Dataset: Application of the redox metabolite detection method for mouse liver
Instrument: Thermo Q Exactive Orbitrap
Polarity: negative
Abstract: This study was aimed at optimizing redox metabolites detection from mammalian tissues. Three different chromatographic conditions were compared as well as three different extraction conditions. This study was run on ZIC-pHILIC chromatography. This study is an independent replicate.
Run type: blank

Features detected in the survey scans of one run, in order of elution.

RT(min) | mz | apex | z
15.99 | 211.134 | 1.4e4 | -
15.99 | 225.186 | 1.4e4 | -
15.99 | 96.960 | 1.4e4 | -
15.99 | 353.201 | 1.3e4 | -
15.99 | 368.871 | 1.3e4 | -
16.01 | 96.985 | 2.2e4 | -
16.01 | 145.087 | 1.8e4 | -
16.01 | 108.046 | 1.8e4 | -
16.01 | 164.940 | 1.8e4 | -
16.04 | 395.969 | 1.7e4 | -
16.04 | 388.855 | 1.4e4 | -
16.04 | 163.040 | 1.3e4 | -
16.04 | 262.153 | 1.2e4 | -
16.06 | 213.143 | 2.1e4 | -
16.06 | 137.967 | 1.9e4 | -
16.06 | 355.878 | 1.2e4 | -
16.06 | 120.046 | 1.1e4 | -
16.09 | 266.151 | 1.7e4 | -
16.09 | 141.056 | 1.7e4 | -
16.09 | 276.932 | 1.6e4 | -
16.09 | 428.826 | 1.6e4 | -
16.09 | 107.934 | 1.5e4 | -
16.09 | 156.952 | 1.2e4 | -
16.09 | 372.067 | 1.2e4 | -
16.11 | 200.958 | 2.0e4 | -
16.11 | 139.015 | 1.8e4 | -
16.11 | 315.886 | 1.5e4 | -
16.11 | 238.128 | 1.4e4 | -
16.11 | 280.237 | 1.3e4 | -
16.14 | 123.020 | 1.8e4 | -
16.14 | 170.997 | 1.6e4 | -
16.14 | 170.082 | 1.5e4 | -
16.16 | 201.113 | 2.0e4 | -
16.16 | 113.036 | 1.9e4 | -
16.16 | 160.062 | 1.7e4 | -
16.16 | 163.113 | 1.5e4 | -
16.16 | 233.191 | 1.5e4 | -
16.16 | 291.160 | 1.3e4 | -
16.16 | 155.947 | 1.3e4 | -
16.16 | 269.212 | 1.3e4 | -
